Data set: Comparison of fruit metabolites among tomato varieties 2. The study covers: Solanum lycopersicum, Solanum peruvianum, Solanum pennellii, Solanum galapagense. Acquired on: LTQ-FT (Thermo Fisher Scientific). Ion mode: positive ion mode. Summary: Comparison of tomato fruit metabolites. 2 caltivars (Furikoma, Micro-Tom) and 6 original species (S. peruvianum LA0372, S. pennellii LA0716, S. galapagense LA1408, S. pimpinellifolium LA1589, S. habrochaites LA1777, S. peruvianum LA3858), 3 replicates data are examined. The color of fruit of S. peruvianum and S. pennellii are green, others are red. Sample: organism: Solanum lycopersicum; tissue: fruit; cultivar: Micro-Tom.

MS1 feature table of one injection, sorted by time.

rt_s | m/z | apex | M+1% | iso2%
477 | 604.047 | 1.3e4 | - | -
477 | 266.232 | 1.2e4 | - | -
477 | 692.576 | 9.6e3 | - | -
477 | 500.041 | 7.8e3 | - | -
477 | 1098.454 | 7.4e3 | - | -
479 | 210.061 | 7.7e4 | - | -
479 | 438.980 | 3.5e4 | - | -
479 | 325.113 | 7.8e3 | - | -
482 | 402.088 | 4.3e4 | - | -
482 | 198.185 | 1.6e4 | - | -
484 | 409.019 | 4.6e4 | - | -
484 | 601.046 | 2.3e4 | - | -
484 | 308.021 | 1.1e4 | - | -
484 | 380.041 | 6.4e3 | - | -
485 | 249.206 | 4.5e4 | - | -
485 | 906.427 | 2.6e4 | - | -
485 | 159.113 | 1.0e4 | - | -
485 | 601.024 | 4.7e3 | - | -
487 | 540.612 | 2.1e4 | - | -
487 | 168.066 | 6.0e3 | - | -
487 | 224.186 | 5.2e3 | - | -
489 | 310.113 | 2.6e4 | - | -
489 | 403.091 | 6.2e3 | - | -
491 | 193.034 | 3.7e4 | - | -
491 | 1003.445 | 9.0e3 | - | -
491 | 404.536 | 4.6e3 | - | -
492 | 232.988 | 7.0e3 | - | -
494 | 210.061 | 7.6e4 | - | -
494 | 409.019 | 4.7e4 | - | -
494 | 404.035 | 2.3e4 | - | -
496 | 249.206 | 4.8e4 | - | -
496 | 906.929 | 3.1e4 | - | -
496 | 294.264 | 1.9e4 | - | -
496 | 348.070 | 8.0e3 | - | -
496 | 378.045 | 6.2e3 | - | -
498 | 198.185 | 1.6e4 | - | -
498 | 366.285 | 1.3e4 | - | -
498 | 232.521 | 8.6e3 | - | -
498 | 811.385 | 5.5e3 | - | -
499 | 204.087 | 8.9e3 | - | -
